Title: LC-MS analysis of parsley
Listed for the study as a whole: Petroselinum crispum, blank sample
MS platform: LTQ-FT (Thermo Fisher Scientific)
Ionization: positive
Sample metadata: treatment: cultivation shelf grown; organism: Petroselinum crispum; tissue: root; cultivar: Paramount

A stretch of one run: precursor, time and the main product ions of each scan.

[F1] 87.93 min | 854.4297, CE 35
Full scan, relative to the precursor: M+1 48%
peaks = [
    (683.262,372),
    (692.585,503),
    (707.595,999),
    (723.443,401),
    (724.656,393),
    (725.467,633),
    (779.534,276),
    (795.035,341),
    (835.517,719),
    (836.514,846)
]

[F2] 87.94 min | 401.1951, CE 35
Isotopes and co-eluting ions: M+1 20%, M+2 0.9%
peaks = [
    (141.031,408),
    (155.051,723),
    (229.080,524),
    (243.138,497),
    (313.311,808),
    (317.243,600),
    (331.243,410),
    (339.299,479),
    (355.221,434),
    (383.260,999)
]

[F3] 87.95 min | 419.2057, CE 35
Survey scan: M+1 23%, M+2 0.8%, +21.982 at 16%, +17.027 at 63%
peaks = [
    (151.015,120),
    (169.017,61),
    (231.018,238),
    (401.226,999)
]

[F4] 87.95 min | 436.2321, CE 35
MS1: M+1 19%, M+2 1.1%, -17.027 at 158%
peaks = [
    (401.301,258),
    (418.978,999)
]

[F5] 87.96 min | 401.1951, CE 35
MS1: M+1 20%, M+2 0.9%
peaks = [
    (155.105,728),
    (169.089,541),
    (225.133,429),
    (229.177,429),
    (243.165,465),
    (313.219,999),
    (317.223,660),
    (331.197,454),
    (355.222,470),
    (383.179,834)
]

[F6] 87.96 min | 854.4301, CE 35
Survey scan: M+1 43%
peaks = [
    (481.913,210),
    (691.656,236),
    (692.663,448),
    (724.381,999),
    (778.548,299),
    (809.874,271),
    (822.701,235),
    (831.495,190),
    (835.566,223),
    (836.409,755)
]

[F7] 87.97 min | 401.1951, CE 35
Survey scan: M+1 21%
peaks = [
    (154.959,754),
    (169.121,615),
    (243.264,522),
    (283.328,422),
    (303.221,453),
    (313.245,891),
    (317.206,607),
    (339.245,515),
    (355.374,597),
    (383.165,999)
]

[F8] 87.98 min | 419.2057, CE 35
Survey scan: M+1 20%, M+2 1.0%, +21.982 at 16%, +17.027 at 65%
peaks = [
    (150.990,131),
    (169.058,54),
    (231.089,246),
    (401.251,999)
]

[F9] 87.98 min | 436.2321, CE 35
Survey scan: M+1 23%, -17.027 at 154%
peaks = [
    (401.272,265),
    (418.957,999)
]

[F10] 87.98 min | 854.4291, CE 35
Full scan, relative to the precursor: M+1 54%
peaks = [
    (692.538,419),
    (706.647,379),
    (707.605,405),
    (723.267,400),
    (724.352,858),
    (725.486,404),
    (778.476,382),
    (779.551,401),
    (835.725,999),
    (836.646,808)
]

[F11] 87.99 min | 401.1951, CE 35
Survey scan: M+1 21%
peaks = [
    (141.020,460),
    (155.041,838),
    (169.124,565),
    (243.194,523),
    (313.207,947),
    (317.205,652),
    (331.192,500),
    (339.303,474),
    (355.305,491),
    (383.192,999)
]

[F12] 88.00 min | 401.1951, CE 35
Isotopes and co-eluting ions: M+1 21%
peaks = [
    (155.008,730),
    (169.097,557),
    (229.137,460),
    (243.094,513),
    (313.229,905),
    (317.214,696),
    (331.129,585),
    (339.307,532),
    (355.337,656),
    (383.236,999)
]

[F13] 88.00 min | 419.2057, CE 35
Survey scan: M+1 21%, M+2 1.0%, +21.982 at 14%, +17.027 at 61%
peaks = [
    (150.997,119),
    (169.001,53),
    (231.052,239),
    (401.237,999)
]

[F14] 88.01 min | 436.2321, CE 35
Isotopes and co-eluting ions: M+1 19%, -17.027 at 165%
peaks = [
    (401.244,298),
    (418.386,147),
    (419.032,999)
]

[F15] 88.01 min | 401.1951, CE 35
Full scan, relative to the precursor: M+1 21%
peaks = [
    (155.062,762),
    (169.052,620),
    (211.147,478),
    (225.191,455),
    (243.052,574),
    (313.215,999),
    (317.118,757),
    (331.212,453),
    (339.201,483),
    (383.133,838)
]

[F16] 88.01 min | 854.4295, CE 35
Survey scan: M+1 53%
peaks = [
    (546.566,447),
    (601.567,380),
    (692.042,388),
    (706.656,377),
    (724.549,999),
    (725.474,689),
    (778.752,515),
    (810.917,538),
    (835.769,843),
    (836.578,777)
]

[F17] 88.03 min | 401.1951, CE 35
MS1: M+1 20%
peaks = [
    (141.003,475),
    (155.012,782),
    (229.145,526),
    (243.240,502),
    (313.327,999),
    (317.210,597),
    (331.250,476),
    (339.303,513),
    (355.303,521),
    (383.244,899)
]

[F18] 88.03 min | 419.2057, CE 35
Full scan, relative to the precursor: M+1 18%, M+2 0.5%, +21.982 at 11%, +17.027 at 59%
peaks = [
    (151.007,123),
    (168.915,50),
    (231.022,221),
    (401.243,999)
]

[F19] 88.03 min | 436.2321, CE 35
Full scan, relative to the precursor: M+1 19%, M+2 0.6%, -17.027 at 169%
peaks = [
    (401.262,288),
    (418.958,999)
]

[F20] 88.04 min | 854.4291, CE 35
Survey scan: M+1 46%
peaks = [
    (545.491,380),
    (644.562,293),
    (692.287,999),
    (693.632,419),
    (706.499,426),
    (724.517,860),
    (725.417,580),
    (779.316,430),
    (835.708,914),
    (836.716,471)
]

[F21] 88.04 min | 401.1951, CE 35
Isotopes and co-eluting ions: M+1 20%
peaks = [
    (141.083,493),
    (155.070,727),
    (169.059,493),
    (243.138,538),
    (303.143,446),
    (313.219,999),
    (317.136,703),
    (331.100,449),
    (339.243,513),
    (383.165,889)
]

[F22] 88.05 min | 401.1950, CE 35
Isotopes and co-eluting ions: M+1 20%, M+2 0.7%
peaks = [
    (155.097,766),
    (169.085,508),
    (211.052,532),
    (243.281,517),
    (283.183,428),
    (313.236,845),
    (317.171,743),
    (339.314,632),
    (355.285,492),
    (383.275,999)
]

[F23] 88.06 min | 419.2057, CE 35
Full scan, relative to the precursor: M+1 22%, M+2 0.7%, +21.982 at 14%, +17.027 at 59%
peaks = [
    (150.984,123),
    (169.052,63),
    (231.058,233),
    (401.263,999)
]

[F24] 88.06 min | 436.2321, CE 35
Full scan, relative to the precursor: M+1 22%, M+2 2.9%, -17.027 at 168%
peaks = [
    (401.352,294),
    (418.323,94),
    (419.026,999)
]

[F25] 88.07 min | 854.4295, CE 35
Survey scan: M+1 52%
peaks = [
    (546.635,558),
    (658.503,194),
    (692.730,478),
    (723.486,334),
    (724.458,999),
    (725.526,309),
    (778.421,382),
    (793.892,243),
    (835.585,502),
    (836.656,591)
]

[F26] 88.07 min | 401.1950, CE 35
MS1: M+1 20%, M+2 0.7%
peaks = [
    (140.980,489),
    (155.058,801),
    (169.072,559),
    (211.194,522),
    (243.169,553),
    (313.213,999),
    (317.182,752),
    (331.195,544),
    (355.224,553),
    (383.189,927)
]

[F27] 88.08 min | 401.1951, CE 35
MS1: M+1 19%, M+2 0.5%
peaks = [
    (155.027,824),
    (169.059,644),
    (229.192,485),
    (243.151,650),
    (313.188,999),
    (317.178,832),
    (331.196,554),
    (339.309,598),
    (355.296,586),
    (383.181,978)
]

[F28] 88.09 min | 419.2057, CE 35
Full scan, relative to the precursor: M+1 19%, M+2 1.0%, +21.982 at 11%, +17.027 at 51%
peaks = [
    (151.065,120),
    (169.043,46),
    (231.108,195),
    (401.243,999)
]

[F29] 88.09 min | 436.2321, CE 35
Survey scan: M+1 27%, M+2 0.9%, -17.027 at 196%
peaks = [
    (401.335,318),
    (418.388,155),
    (419.032,999)
]

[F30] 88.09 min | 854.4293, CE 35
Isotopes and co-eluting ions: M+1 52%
peaks = [
    (546.463,340),
    (553.672,274),
    (607.437,275),
    (692.508,625),
    (723.730,431),
    (724.541,761),
    (725.539,483),
    (778.657,580),
    (835.530,623),
    (836.670,999)
]

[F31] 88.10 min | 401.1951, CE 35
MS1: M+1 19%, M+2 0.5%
peaks = [
    (141.007,478),
    (155.028,820),
    (169.098,557),
    (243.153,513),
    (283.222,495),
    (303.111,496),
    (313.258,999),
    (317.159,727),
    (331.114,559),
    (383.193,948)
]

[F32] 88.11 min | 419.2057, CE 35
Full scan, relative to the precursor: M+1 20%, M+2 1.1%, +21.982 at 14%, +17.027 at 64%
peaks = [
    (150.986,138),
    (168.992,69),
    (231.107,240),
    (255.067,51),
    (401.245,999)
]

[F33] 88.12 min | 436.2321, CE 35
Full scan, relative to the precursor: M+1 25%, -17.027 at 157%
peaks = [
    (401.293,289),
    (418.948,999)
]

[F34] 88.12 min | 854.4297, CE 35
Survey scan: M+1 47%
peaks = [
    (507.344,274),
    (545.568,247),
    (546.403,317),
    (724.125,999),
    (778.620,413),
    (793.571,201),
    (797.866,212),
    (833.940,227),
    (835.377,273),
    (836.464,447)
]

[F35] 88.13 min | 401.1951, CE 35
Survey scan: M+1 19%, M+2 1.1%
peaks = [
    (141.060,443),
    (155.028,699),
    (169.056,515),
    (243.164,502),
    (283.282,443),
    (303.125,481),
    (313.209,999),
    (317.114,653),
    (355.237,450),
    (383.233,942)
]

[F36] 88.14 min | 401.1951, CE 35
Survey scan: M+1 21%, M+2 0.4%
peaks = [
    (155.009,645),
    (169.111,460),
    (225.151,519),
    (243.119,568),
    (283.222,473),
    (303.251,503),
    (313.194,843),
    (317.198,745),
    (331.220,588),
    (383.216,999)
]

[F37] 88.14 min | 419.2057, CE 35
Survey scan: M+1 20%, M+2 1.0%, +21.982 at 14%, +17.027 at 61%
peaks = [
    (151.035,127),
    (169.064,58),
    (231.128,227),
    (401.259,999)
]

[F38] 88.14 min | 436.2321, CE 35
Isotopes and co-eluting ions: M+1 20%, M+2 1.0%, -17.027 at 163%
peaks = [
    (401.277,279),
    (418.977,999)
]

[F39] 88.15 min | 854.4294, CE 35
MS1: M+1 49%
peaks = [
    (691.386,284),
    (692.556,306),
    (723.681,299),
    (724.446,999),
    (725.602,623),
    (778.446,568),
    (822.212,300),
    (822.974,280),
    (835.633,721),
    (836.503,615)
]

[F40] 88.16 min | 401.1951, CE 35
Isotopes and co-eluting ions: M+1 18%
peaks = [
    (155.102,683),
    (169.131,457),
    (225.211,425),
    (229.143,525),
    (243.106,558),
    (313.317,921),
    (317.236,708),
    (339.309,457),
    (355.263,503),
    (383.197,999)
]

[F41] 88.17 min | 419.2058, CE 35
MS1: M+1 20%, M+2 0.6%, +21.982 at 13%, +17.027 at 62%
peaks = [
    (150.998,148),
    (168.958,68),
    (231.031,239),
    (401.269,999)
]

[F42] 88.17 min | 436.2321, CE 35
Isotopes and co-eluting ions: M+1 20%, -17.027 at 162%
peaks = [
    (401.258,265),
    (417.484,43),
    (418.374,93),
    (419.005,999)
]

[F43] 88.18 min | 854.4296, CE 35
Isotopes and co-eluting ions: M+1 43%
peaks = [
    (547.347,583),
    (692.447,401),
    (708.643,365),
    (724.607,999),
    (725.428,347),
    (778.493,295),
    (795.724,286),
    (835.698,908),
    (836.591,459),
    (837.352,221)
]

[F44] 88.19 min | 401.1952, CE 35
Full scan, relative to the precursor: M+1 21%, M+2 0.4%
peaks = [
    (141.069,394),
    (155.094,638),
    (169.139,360),
    (229.109,364),
    (243.142,509),
    (313.323,765),
    (317.272,451),
    (331.273,432),
    (355.311,489),
    (383.191,999)
]

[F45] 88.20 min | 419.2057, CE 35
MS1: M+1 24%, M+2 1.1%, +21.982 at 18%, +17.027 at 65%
peaks = [
    (151.048,139),
    (169.008,69),
    (231.023,222),
    (401.265,999)
]

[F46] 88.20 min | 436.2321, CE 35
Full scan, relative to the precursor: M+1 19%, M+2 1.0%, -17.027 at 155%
peaks = [
    (401.247,264),
    (418.985,999)
]

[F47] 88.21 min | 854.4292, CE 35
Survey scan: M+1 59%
peaks = [
    (546.393,425),
    (692.767,445),
    (707.597,685),
    (723.373,482),
    (724.369,533),
    (778.634,330),
    (809.681,355),
    (822.595,387),
    (835.646,633),
    (836.366,999)
]

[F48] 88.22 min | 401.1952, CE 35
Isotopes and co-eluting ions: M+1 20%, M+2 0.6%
peaks = [
    (155.105,576),
    (169.136,465),
    (229.121,420),
    (243.207,533),
    (283.221,428),
    (303.122,459),
    (313.341,808),
    (317.121,615),
    (339.221,504),
    (383.270,999)
]

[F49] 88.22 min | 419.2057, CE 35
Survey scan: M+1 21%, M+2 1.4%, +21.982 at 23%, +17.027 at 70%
peaks = [
    (151.004,128),
    (168.951,58),
    (231.145,217),
    (401.229,999)
]

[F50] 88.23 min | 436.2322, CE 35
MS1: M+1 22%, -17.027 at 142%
peaks = [
    (401.270,309),
    (417.376,45),
    (418.402,128),
    (419.046,999)
]

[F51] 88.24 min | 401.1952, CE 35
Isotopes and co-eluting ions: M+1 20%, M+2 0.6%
peaks = [
    (155.125,813),
    (169.089,609),
    (211.041,553),
    (243.200,525),
    (303.195,509),
    (313.219,999),
    (317.173,799),
    (339.207,491),
    (355.265,493),
    (383.232,966)
]

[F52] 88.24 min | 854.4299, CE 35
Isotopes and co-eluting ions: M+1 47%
peaks = [
    (547.419,752),
    (692.572,699),
    (693.747,679),
    (707.713,588),
    (724.288,999),
    (725.123,749),
    (778.627,683),
    (779.656,645),
    (835.679,651),
    (836.404,694)
]

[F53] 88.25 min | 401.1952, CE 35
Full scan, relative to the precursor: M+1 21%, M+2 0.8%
peaks = [
    (154.958,661),
    (169.180,531),
    (243.227,588),
    (283.304,466),
    (313.237,844),
    (317.186,637),
    (331.266,459),
    (339.287,539),
    (355.255,526),
    (383.123,999)
]

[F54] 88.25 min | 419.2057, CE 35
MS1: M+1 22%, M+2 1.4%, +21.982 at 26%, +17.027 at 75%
peaks = [
    (151.054,116),
    (168.946,52),
    (231.102,217),
    (401.256,999)
]

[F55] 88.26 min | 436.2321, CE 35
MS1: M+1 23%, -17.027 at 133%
peaks = [
    (267.198,46),
    (401.242,307),
    (419.188,999)
]

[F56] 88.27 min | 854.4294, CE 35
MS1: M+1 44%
peaks = [
    (546.522,327),
    (571.544,194),
    (692.533,356),
    (693.566,269),
    (724.209,999),
    (725.617,324),
    (778.597,392),
    (779.628,311),
    (835.462,554),
    (836.514,536)
]

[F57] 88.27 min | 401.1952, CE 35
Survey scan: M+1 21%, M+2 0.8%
peaks = [
    (140.975,414),
    (155.052,780),
    (169.095,559),
    (243.153,588),
    (283.177,439),
    (313.249,920),
    (317.076,697),
    (331.112,500),
    (355.280,517),
    (383.207,999)
]

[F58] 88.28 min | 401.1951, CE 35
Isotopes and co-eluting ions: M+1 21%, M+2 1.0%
peaks = [
    (141.030,388),
    (155.122,576),
    (169.089,433),
    (211.185,346),
    (243.141,493),
    (313.221,835),
    (317.232,531),
    (339.276,402),
    (355.332,395),
    (383.274,999)
]

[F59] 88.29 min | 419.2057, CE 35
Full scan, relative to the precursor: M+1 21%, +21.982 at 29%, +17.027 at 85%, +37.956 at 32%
peaks = [
    (150.956,130),
    (168.957,48),
    (231.089,227),
    (401.268,999)
]

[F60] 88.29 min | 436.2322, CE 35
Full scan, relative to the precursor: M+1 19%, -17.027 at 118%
peaks = [
    (267.163,60),
    (401.259,302),
    (417.303,60),
    (418.449,251),
    (419.134,999)
]

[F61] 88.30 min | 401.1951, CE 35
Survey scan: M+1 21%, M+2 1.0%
peaks = [
    (155.062,801),
    (169.040,510),
    (243.056,601),
    (283.229,426),
    (313.219,999),
    (317.101,791),
    (331.209,444),
    (339.236,456),
    (355.260,421),
    (383.188,927)
]

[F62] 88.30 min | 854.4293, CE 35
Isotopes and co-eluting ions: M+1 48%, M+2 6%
peaks = [
    (546.518,531),
    (692.715,527),
    (706.681,321),
    (707.566,641),
    (724.512,999),
    (725.491,401),
    (778.556,321),
    (779.560,645),
    (835.549,714),
    (836.552,828)
]

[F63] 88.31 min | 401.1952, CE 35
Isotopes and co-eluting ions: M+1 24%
peaks = [
    (155.089,600),
    (169.115,501),
    (211.098,423),
    (229.124,421),
    (283.197,373),
    (313.256,891),
    (317.182,675),
    (331.189,437),
    (339.363,373),
    (383.121,999)
]

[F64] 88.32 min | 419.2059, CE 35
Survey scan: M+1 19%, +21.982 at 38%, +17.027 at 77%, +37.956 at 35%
peaks = [
    (151.073,101),
    (169.040,64),
    (231.035,201),
    (401.276,999)
]

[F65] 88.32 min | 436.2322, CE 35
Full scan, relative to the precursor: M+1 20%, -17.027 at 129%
peaks = [
    (267.068,73),
    (401.386,280),
    (417.368,73),
    (418.393,179),
    (419.047,999)
]

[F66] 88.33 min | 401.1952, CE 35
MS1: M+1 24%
peaks = [
    (155.070,732),
    (169.052,602),
    (211.066,467),
    (243.181,531),
    (313.218,974),
    (317.154,808),
    (331.194,494),
    (339.259,502),
    (355.251,470),
    (383.202,999)
]

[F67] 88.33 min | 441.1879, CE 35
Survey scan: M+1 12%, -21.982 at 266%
peaks = [
    (199.091,222),
    (303.253,74),
    (311.269,70),
    (367.941,148),
    (377.330,83),
    (381.280,292),
    (395.376,112),
    (405.356,99),
    (422.227,279),
    (423.323,999)
]

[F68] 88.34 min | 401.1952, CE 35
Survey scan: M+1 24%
peaks = [
    (155.113,668),
    (169.133,654),
    (211.164,489),
    (229.171,485),
    (243.159,621),
    (313.186,999),
    (317.145,796),
    (339.322,586),
    (355.254,587),
    (383.310,930)
]

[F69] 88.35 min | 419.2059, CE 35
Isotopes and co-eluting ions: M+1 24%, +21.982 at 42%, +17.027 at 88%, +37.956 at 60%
peaks = [
    (151.026,125),
    (169.046,63),
    (231.006,184),
    (401.235,999)
]

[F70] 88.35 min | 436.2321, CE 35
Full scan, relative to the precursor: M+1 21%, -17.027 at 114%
peaks = [
    (267.214,60),
    (401.286,248),
    (417.380,84),
    (418.940,999)
]

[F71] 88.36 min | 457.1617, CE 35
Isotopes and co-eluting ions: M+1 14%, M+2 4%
peaks = [
    (263.226,315),
    (325.127,182),
    (403.441,780),
    (409.296,143),
    (410.267,140),
    (421.128,999),
    (427.431,146),
    (428.376,144),
    (438.298,547),
    (439.379,762)
]

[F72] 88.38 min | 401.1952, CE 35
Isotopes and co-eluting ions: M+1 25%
peaks = [
    (140.976,462),
    (155.133,503),
    (169.138,416),
    (243.113,408),
    (283.221,492),
    (303.254,448),
    (313.248,667),
    (317.237,470),
    (355.295,433),
    (383.211,999)
]

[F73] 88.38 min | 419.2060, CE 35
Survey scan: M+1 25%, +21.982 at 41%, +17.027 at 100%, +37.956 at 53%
peaks = [
    (151.031,109),
    (231.084,200),
    (401.213,999)
]

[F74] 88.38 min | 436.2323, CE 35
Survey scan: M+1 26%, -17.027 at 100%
peaks = [
    (267.128,95),
    (401.239,248),
    (417.345,103),
    (418.914,999)
]

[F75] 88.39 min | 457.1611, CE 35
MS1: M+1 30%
peaks = [
    (229.116,141),
    (263.228,456),
    (298.252,130),
    (327.305,152),
    (385.394,206),
    (403.341,999),
    (411.064,171),
    (421.318,999),
    (438.505,570),
    (439.307,612)
]

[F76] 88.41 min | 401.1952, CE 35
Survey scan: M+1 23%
peaks = [
    (141.039,441),
    (155.033,626),
    (243.187,469),
    (283.141,391),
    (303.169,416),
    (313.295,792),
    (317.164,492),
    (339.271,483),
    (355.277,551),
    (383.125,999)
]

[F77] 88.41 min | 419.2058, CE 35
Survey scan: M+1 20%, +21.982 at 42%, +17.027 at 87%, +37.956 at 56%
peaks = [
    (151.051,127),
    (168.979,66),
    (231.117,200),
    (300.290,99),
    (390.337,50),
    (401.294,999)
]

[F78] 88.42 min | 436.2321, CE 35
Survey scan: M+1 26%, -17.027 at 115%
peaks = [
    (267.111,173),
    (268.172,48),
    (401.378,354),
    (417.455,234),
    (418.444,425),
    (419.117,999)
]

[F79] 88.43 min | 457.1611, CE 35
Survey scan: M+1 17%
peaks = [
    (193.087,95),
    (263.063,225),
    (273.157,102),
    (383.250,173),
    (393.290,118),
    (403.407,617),
    (421.319,667),
    (427.475,135),
    (438.382,342),
    (439.372,999)
]

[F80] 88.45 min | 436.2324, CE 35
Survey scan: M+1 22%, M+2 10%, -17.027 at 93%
peaks = [
    (241.132,74),
    (267.041,301),
    (268.108,58),
    (351.187,59),
    (375.402,46),
    (400.692,61),
    (401.363,348),
    (417.308,280),
    (418.175,125),
    (419.030,999)
]

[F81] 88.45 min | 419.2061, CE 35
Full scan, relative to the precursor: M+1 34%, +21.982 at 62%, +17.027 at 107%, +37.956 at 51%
peaks = [
    (151.059,99),
    (169.026,56),
    (231.057,165),
    (273.299,41),
    (300.220,123),
    (301.304,61),
    (390.360,46),
    (401.257,999),
    (402.348,50)
]

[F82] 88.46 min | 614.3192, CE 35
peaks = [
    (515.322,241),
    (525.627,325),
    (551.520,241),
    (553.480,489),
    (555.363,233),
    (565.361,436),
    (567.452,260),
    (595.513,875),
    (596.428,999),
    (597.387,344)
]

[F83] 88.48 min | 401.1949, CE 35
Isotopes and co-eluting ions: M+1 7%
peaks = [
    (155.070,495),
    (169.135,403),
    (243.204,380),
    (283.190,411),
    (313.170,738),
    (317.186,343),
    (331.245,439),
    (339.280,405),
    (355.273,492),
    (383.238,999)
]

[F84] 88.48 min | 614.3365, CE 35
peaks = [
    (423.446,229),
    (527.112,207),
    (529.548,342),
    (551.565,326),
    (553.752,376),
    (565.286,521),
    (570.302,304),
    (577.569,239),
    (595.476,621),
    (596.493,999)
]

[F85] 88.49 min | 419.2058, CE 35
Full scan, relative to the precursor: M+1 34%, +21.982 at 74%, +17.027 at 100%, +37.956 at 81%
peaks = [
    (151.046,103),
    (168.943,79),
    (231.075,110),
    (255.091,53),
    (300.253,150),
    (301.332,55),
    (361.264,71),
    (372.390,65),
    (401.293,999),
    (402.315,87)
]

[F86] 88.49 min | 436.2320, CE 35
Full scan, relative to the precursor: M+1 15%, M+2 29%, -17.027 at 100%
peaks = [
    (241.231,59),
    (267.070,321),
    (268.139,101),
    (351.237,80),
    (376.200,98),
    (377.439,101),
    (401.264,392),
    (417.430,554),
    (418.401,644),
    (419.077,999)
]

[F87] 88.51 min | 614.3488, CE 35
peaks = [
    (425.382,270),
    (441.058,153),
    (483.471,173),
    (551.236,251),
    (555.626,294),
    (565.416,483),
    (567.582,337),
    (577.615,322),
    (595.365,999),
    (596.407,842)
]

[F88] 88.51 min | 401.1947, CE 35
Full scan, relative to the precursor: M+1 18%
peaks = [
    (155.107,509),
    (169.073,445),
    (243.266,356),
    (283.230,360),
    (313.273,803),
    (316.996,651),
    (331.188,416),
    (339.248,483),
    (355.440,460),
    (383.227,999)
]

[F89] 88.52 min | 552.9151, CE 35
peaks = [
    (385.722,138),
    (404.370,162),
    (405.353,136),
    (411.473,262),
    (425.695,146),
    (465.358,123),
    (493.469,137),
    (507.433,163),
    (534.360,999),
    (535.396,743)
]

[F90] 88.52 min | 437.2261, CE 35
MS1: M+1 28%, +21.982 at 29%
peaks = [
    (193.177,245),
    (211.073,124),
    (227.100,999),
    (325.983,171),
    (376.345,779),
    (392.264,239),
    (403.960,625),
    (418.402,374),
    (419.330,622),
    (420.099,293)
]

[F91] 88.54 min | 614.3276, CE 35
peaks = [
    (448.929,273),
    (481.165,274),
    (553.575,631),
    (565.399,717),
    (569.536,290),
    (577.429,245),
    (579.488,263),
    (595.456,880),
    (596.638,999),
    (597.559,385)
]

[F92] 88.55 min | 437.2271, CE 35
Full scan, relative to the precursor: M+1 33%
peaks = [
    (193.213,377),
    (211.037,180),
    (227.124,999),
    (325.995,172),
    (376.184,986),
    (392.226,297),
    (401.489,92),
    (403.969,681),
    (419.338,542),
    (420.150,263)
]

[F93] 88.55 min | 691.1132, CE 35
peaks = [
    (319.320,161),
    (561.719,161),
    (587.075,153),
    (595.311,180),
    (609.054,179),
    (628.511,177),
    (631.734,180),
    (633.672,181),
    (672.722,932),
    (673.462,999)
]

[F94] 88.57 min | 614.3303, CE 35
peaks = [
    (485.276,187),
    (551.257,203),
    (565.175,394),
    (567.730,320),
    (579.112,270),
    (581.385,293),
    (582.292,436),
    (595.648,644),
    (596.438,999),
    (597.263,491)
]

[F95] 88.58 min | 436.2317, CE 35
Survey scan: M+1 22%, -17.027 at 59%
peaks = [
    (193.208,317),
    (211.101,193),
    (227.090,999),
    (326.052,170),
    (376.247,886),
    (392.301,319),
    (403.935,674),
    (418.510,348),
    (419.273,662),
    (420.131,298)
]

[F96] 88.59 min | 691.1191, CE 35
peaks = [
    (445.484,119),
    (549.543,116),
    (563.449,107),
    (591.346,124),
    (617.237,193),
    (629.554,105),
    (644.555,216),
    (645.599,158),
    (672.624,999),
    (673.633,316)
]

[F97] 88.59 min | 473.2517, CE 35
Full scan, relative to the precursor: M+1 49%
peaks = [
    (193.182,625),
    (216.947,468),
    (245.130,519),
    (273.212,514),
    (296.220,490),
    (325.327,506),
    (367.355,442),
    (381.422,673),
    (439.351,426),
    (455.333,999)
]

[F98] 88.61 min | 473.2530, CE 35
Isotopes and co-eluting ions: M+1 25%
peaks = [
    (193.157,589),
    (227.103,504),
    (245.205,507),
    (315.316,505),
    (339.370,583),
    (353.253,471),
    (367.347,530),
    (381.434,970),
    (439.360,490),
    (455.433,999)
]

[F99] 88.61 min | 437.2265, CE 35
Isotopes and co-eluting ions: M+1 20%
peaks = [
    (193.172,353),
    (227.007,999),
    (326.123,164),
    (376.290,776),
    (392.188,245),
    (403.387,102),
    (404.171,570),
    (418.495,303),
    (419.331,622),
    (420.205,228)
]

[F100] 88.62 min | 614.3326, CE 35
peaks = [
    (423.310,206),
    (467.446,203),
    (509.460,247),
    (555.453,249),
    (565.324,389),
    (568.042,207),
    (591.592,232),
    (595.498,920),
    (596.336,999),
    (597.203,263)
]

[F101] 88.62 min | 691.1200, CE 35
peaks = [
    (511.412,228),
    (515.562,154),
    (630.680,149),
    (631.580,162),
    (632.883,146),
    (654.398,153),
    (655.519,158),
    (659.008,148),
    (672.492,999),
    (673.614,839)
]

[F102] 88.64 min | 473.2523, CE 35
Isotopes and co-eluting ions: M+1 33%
peaks = [
    (193.102,834),
    (217.066,636),
    (227.194,461),
    (245.103,655),
    (273.246,571),
    (311.136,492),
    (367.345,462),
    (368.400,454),
    (381.343,999),
    (439.448,570)
]

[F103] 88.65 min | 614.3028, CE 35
peaks = [
    (369.122,299),
    (483.391,257),
    (529.410,320),
    (565.219,496),
    (567.586,338),
    (568.689,389),
    (571.698,269),
    (595.411,975),
    (596.420,999),
    (597.325,446)
]

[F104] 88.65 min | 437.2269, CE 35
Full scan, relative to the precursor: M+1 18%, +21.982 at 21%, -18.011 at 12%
peaks = [
    (193.203,293),
    (211.016,178),
    (227.065,893),
    (326.233,160),
    (376.174,999),
    (392.329,191),
    (404.197,429),
    (418.341,249),
    (419.284,668),
    (420.185,221)
]

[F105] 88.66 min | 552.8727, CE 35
peaks = [
    (405.439,693),
    (411.386,311),
    (418.414,836),
    (423.215,304),
    (493.333,481),
    (507.537,344),
    (516.630,324),
    (521.148,453),
    (534.437,999),
    (535.464,849)
]

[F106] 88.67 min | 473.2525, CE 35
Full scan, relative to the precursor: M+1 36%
peaks = [
    (193.184,890),
    (199.040,589),
    (245.201,767),
    (273.220,703),
    (339.411,704),
    (340.258,595),
    (367.258,606),
    (368.371,580),
    (439.255,693),
    (455.166,999)
]

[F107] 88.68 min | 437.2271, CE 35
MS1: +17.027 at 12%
peaks = [
    (193.223,367),
    (211.105,115),
    (227.109,999),
    (326.249,85),
    (376.206,985),
    (392.136,274),
    (404.238,405),
    (409.174,105),
    (419.308,477),
    (420.084,204)
]

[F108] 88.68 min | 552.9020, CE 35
peaks = [
    (207.228,127),
    (404.410,166),
    (405.267,404),
    (418.404,609),
    (495.417,177),
    (507.299,229),
    (516.957,228),
    (521.195,233),
    (534.373,999),
    (535.512,617)
]

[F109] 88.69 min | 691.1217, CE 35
peaks = [
    (266.166,108),
    (437.334,114),
    (494.327,117),
    (503.672,110),
    (511.443,283),
    (640.846,113),
    (649.536,108),
    (659.066,203),
    (672.662,999),
    (673.555,380)
]

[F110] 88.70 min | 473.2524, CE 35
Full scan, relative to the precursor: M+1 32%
peaks = [
    (193.094,647),
    (199.169,435),
    (227.186,439),
    (245.126,662),
    (273.110,570),
    (296.241,598),
    (340.371,551),
    (381.302,999),
    (439.326,512),
    (454.420,440)
]

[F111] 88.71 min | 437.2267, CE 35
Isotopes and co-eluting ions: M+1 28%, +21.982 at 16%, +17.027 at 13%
peaks = [
    (193.225,452),
    (211.089,167),
    (227.068,984),
    (326.097,207),
    (376.336,999),
    (392.273,354),
    (403.998,612),
    (418.489,443),
    (419.343,812),
    (420.191,182)
]

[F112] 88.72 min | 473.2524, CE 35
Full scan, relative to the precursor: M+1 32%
peaks = [
    (193.113,999),
    (217.210,705),
    (227.143,693),
    (245.168,876),
    (273.147,949),
    (296.229,923),
    (315.303,850),
    (340.321,978),
    (368.312,710),
    (381.425,985)
]

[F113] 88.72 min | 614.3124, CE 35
peaks = [
    (295.125,165),
    (525.740,260),
    (546.812,159),
    (556.671,157),
    (565.245,200),
    (568.087,175),
    (595.612,999),
    (596.431,723),
    (597.415,427),
    (604.563,278)
]

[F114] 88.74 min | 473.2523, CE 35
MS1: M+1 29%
peaks = [
    (193.086,999),
    (245.107,728),
    (273.208,605),
    (296.339,539),
    (339.185,730),
    (340.228,599),
    (367.303,566),
    (368.322,499),
    (381.432,733),
    (439.431,683)
]

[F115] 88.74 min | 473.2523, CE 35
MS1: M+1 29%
peaks = [
    (193.084,861),
    (227.125,746),
    (245.151,889),
    (273.276,759),
    (315.353,689),
    (339.239,631),
    (340.281,733),
    (368.319,619),
    (381.348,999),
    (439.354,738)
]

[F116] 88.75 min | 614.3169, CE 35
peaks = [
    (311.382,336),
    (351.371,353),
    (365.238,395),
    (509.845,383),
    (568.592,325),
    (577.828,369),
    (586.480,344),
    (595.437,873),
    (596.445,999),
    (597.455,656)
]

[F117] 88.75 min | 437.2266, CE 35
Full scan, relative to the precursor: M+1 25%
peaks = [
    (193.092,355),
    (210.946,199),
    (227.105,934),
    (326.256,109),
    (376.157,999),
    (377.323,117),
    (392.323,226),
    (404.009,466),
    (419.376,633),
    (420.224,202)
]

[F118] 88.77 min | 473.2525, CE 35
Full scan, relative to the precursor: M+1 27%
peaks = [
    (193.090,618),
    (217.215,532),
    (227.150,520),
    (245.111,876),
    (273.214,537),
    (339.290,668),
    (340.267,519),
    (367.366,540),
    (381.352,999),
    (455.332,645)
]
